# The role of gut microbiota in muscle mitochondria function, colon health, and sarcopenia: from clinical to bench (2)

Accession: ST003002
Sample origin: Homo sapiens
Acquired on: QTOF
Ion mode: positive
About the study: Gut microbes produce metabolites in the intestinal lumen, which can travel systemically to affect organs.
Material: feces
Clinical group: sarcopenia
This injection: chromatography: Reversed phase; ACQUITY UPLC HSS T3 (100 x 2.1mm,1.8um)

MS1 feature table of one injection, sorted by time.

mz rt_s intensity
309.2 361 5.4e2
293.2 361 3.0e2
416.4 361 4.8e2
379.3 361 4.2e2
561.3 361 2.5e2
335.2 362 5.3e2
94.0 362 4.3e2
241.1 362 3.2e2
393.2 362 3.0e2
353.2 362 4.4e2
473.2 362 3.5e2
547.4 362 3.2e2
249.1 363 3.8e2
397.2 363 3.7e2
297.2 363 1.3e3
269.1 363 4.8e2
367.2 363 4.1e2
279.2 363 3.3e2
310.1 363 3.1e2
363.2 364 2.3e3
150.1 364 4.6e2
95.1 364 3.4e2
279.2 364 3.1e2
83.0 364 2.6e2
381.3 364 6.7e2
359.1 365 6.7e2
307.2 365 4.8e2
297.2 365 3.8e2
207.1 365 3.0e2
241.2 366 3.6e2
109.1 366 2.9e2
395.2 366 2.8e2
448.3 366 5.9e2
449.3 366 4.9e2
283.2 366 4.3e2
281.2 366 3.0e2
561.3 366 2.6e2
489.2 367 1.4e3
247.2 367 1.1e3
195.1 367 4.4e2
293.2 367 3.9e2
360.2 367 3.7e2
267.2 367 2.9e2
593.3 367 2.6e2
295.2 367 1.1e3
467.3 367 1.0e3
427.3 367 9.9e2
285.3 368 7.5e2
239.2 368 3.3e2
263.2 368 4.3e2
641.4 368 4.3e2
108.0 368 2.4e2
265.2 369 7.5e2
349.2 369 6.0e2
302.2 369 5.9e2
335.2 369 5.8e2
241.2 369 3.8e2
300.2 370 4.4e2
311.2 370 3.8e2
81.1 370 4.0e2
297.2 370 3.4e2
355.2 371 1.2e3
333.3 371 3.4e2
180.1 372 7.5e2
301.2 373 4.6e2
306.1 373 4.1e2
303.1 373 1.8e3
287.1 373 3.8e2
243.1 374 2.1e3
389.1 374 4.9e2
385.1 374 4.2e2
323.2 374 2.0e3
490.4 374 1.2e3
222.2 374 9.7e2
145.1 374 5.7e2
300.2 375 1.4e3
322.1 375 1.1e3
361.2 375 5.1e2
250.1 376 1.2e3
318.2 376 1.2e3
237.2 376 7.3e2
301.2 376 6.4e2
241.1 377 3.2e2
81.0 377 2.8e2
293.2 378 4.5e2
285.3 379 5.3e2
269.1 380 7.8e2
83.0 380 2.6e2
130.2 380 3.6e2
277.2 381 1.6e3
230.2 381 1.2e3
299.2 381 1.1e3
247.2 381 5.4e2
256.3 381 3.1e2
259.2 382 9.4e2
158.0 384 2.4e2
363.3 384 9.9e2
309.2 384 8.2e2
591.3 384 6.6e2
293.2 384 5.8e2
